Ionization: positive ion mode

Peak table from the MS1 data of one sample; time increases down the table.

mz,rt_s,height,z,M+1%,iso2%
694.638,951,4.5e1,-,-,-
728.589,951,4.0e1,-,-,-
381.326,951,3.6e1,-,-,-
417.315,951,3.4e1,-,-,-
565.545,952,1.2e2,-,-,-
396.337,952,9.8e1,-,-,-
584.484,952,9.5e1,-,-,-
593.582,952,9.4e1,-,-,-
503.427,952,8.2e1,-,-,-
790.596,952,6.5e1,1,64,-
397.341,952,6.3e1,-,-,-
273.169,952,5.5e1,-,-,-
645.603,952,5.4e1,-,-,-
513.517,952,5.4e1,-,-,-
834.624,952,4.0e1,-,-,-
341.287,952,3.9e1,-,-,-
427.398,952,3.8e1,-,-,-
579.558,952,1.1e2,-,-,-
466.416,952,1.1e2,-,-,-
582.592,952,9.5e1,-,-,-
435.369,952,9.1e1,-,-,-
182.967,952,9.0e1,-,-,-
493.445,952,7.7e1,-,-,-
291.254,952,5.7e1,-,-,-
795.551,952,3.2e1,-,-,-
551.527,953,1.1e2,-,-,-
563.530,953,1.1e2,-,-,-
526.537,953,1.1e2,-,-,-
634.626,953,1.1e2,-,-,-
521.481,953,1.0e2,-,-,-
498.504,953,9.2e1,1,47,-
596.613,953,8.4e1,-,-,-
451.396,953,8.4e1,-,-,-
463.400,953,8.2e1,-,-,-
499.391,953,6.8e1,-,-,-
429.315,953,6.3e1,-,-,-
703.548,953,5.8e1,-,-,-
611.501,953,5.1e1,-,-,-
249.185,953,4.4e1,-,-,-
384.353,953,3.5e1,-,-,-
760.579,953,3.4e1,-,-,-
480.444,953,1.2e2,-,-,-
366.317,953,9.2e1,-,-,-
545.470,953,8.2e1,-,-,-
533.486,953,7.5e1,-,-,-
540.444,953,7.3e1,-,-,-
515.426,953,6.0e1,-,-,-
415.308,953,5.7e1,-,-,-
663.472,953,5.4e1,-,-,-
528.556,953,5.2e1,-,-,-
678.679,953,5.1e1,-,-,-
434.372,953,4.9e1,-,-,-
664.481,953,4.4e1,-,-,-
384.344,953,3.1e1,-,-,-
485.390,954,1.1e2,-,-,-
523.496,954,1.1e2,-,-,-
511.496,954,1.0e2,-,-,-
589.547,954,7.8e1,-,-,-
624.645,954,7.3e1,-,-,-
467.434,954,6.2e1,-,-,-
619.594,954,6.0e1,-,-,-
596.605,954,1.0e2,-,-,-
512.526,954,8.6e1,-,-,-
479.433,954,7.7e1,-,-,-
621.613,954,7.5e1,-,-,-
617.576,954,6.6e1,-,-,-
389.287,954,4.3e1,-,-,-
406.348,954,3.4e1,-,-,-
417.324,954,3.1e1,-,-,-
628.551,955,1.0e2,-,-,-
584.502,955,9.7e1,-,-,-
603.554,955,9.5e1,-,-,-
516.446,955,7.9e1,-,-,-
436.385,955,7.5e1,-,-,-
616.463,955,7.3e1,-,-,-
457.360,955,5.7e1,-,-,-
630.468,955,4.5e1,-,-,-
568.574,955,1.1e2,-,-,-
547.502,955,8.0e1,-,-,-
616.475,955,7.4e1,-,-,-
474.390,955,5.3e1,-,-,-
368.308,955,4.5e1,-,-,-
486.394,955,3.9e1,-,-,-
688.544,955,3.4e1,-,-,-
608.603,956,1.2e2,-,-,-
636.640,956,1.0e2,-,-,-
495.460,956,8.3e1,-,-,-
513.417,956,8.0e1,-,-,-
408.358,956,7.0e1,-,-,-
672.633,956,6.2e1,-,-,-
707.493,956,4.7e1,-,-,-
434.363,956,4.7e1,-,-,-
692.704,956,4.3e1,-,-,-
426.401,956,4.1e1,-,-,-
539.421,956,3.9e1,-,-,-
531.435,956,1.1e2,-,-,-
581.578,956,9.4e1,-,-,-
648.634,956,9.0e1,-,-,-
624.640,956,8.7e1,-,-,-
561.519,956,7.9e1,-,-,-
